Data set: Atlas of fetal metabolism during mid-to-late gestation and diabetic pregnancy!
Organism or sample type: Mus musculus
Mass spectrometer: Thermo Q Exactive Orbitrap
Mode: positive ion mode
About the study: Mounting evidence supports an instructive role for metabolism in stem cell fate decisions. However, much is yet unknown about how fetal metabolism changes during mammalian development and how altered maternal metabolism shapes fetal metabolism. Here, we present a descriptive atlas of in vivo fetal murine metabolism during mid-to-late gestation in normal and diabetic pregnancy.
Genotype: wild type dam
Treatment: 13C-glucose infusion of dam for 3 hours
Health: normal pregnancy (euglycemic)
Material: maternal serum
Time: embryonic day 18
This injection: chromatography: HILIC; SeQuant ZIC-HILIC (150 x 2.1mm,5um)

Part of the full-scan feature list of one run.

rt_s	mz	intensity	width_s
1174	445.163	4.4e3	57
1177	297.959	4.7e4	299
1177	278.927	8.3e3	289
1177	516.855	5.5e3	224
1184	212.127	3.7e4	53
1184	280.898	5.0e3	247
1184	172.169	4.7e3	171
1188	418.891	4.5e4	291
1188	656.806	5.0e3	162
1188	136.105	5.0e3	91
1188	200.164	4.2e3	78
1191	133.097	7.1e3	300
1191	313.932	5.4e3	286
1191	111.117	4.9e3	290
1191	139.075	4.2e3	60
1191	198.112	3.9e3	92
1195	76.040	2.9e4	334
1195	171.172	5.7e3	21
1198	143.039	1.5e5	318
1198	218.935	4.5e3	162
1198	213.184	4.1e3	42
1198	101.060	3.5e3	25
1202	212.074	1.0e4	21
1202	118.120	6.0e3	46
1202	254.062	4.1e3	32
1202	241.085	3.9e3	35
1205	212.115	9.7e3	112
1205	112.076	4.8e3	318
1205	206.102	4.1e3	39
1205	220.177	4.1e3	21
1205	180.101	4.1e3	46
1209	162.070	1.4e4	318
1209	300.200	5.0e3	121
1209	376.937	4.8e3	148
1209	232.117	3.9e3	32
1212	219.982	5.0e4	299
1212	212.081	1.4e4	70
1212	275.942	1.4e4	282
1212	222.945	1.2e4	293
1212	256.982	1.2e4	287
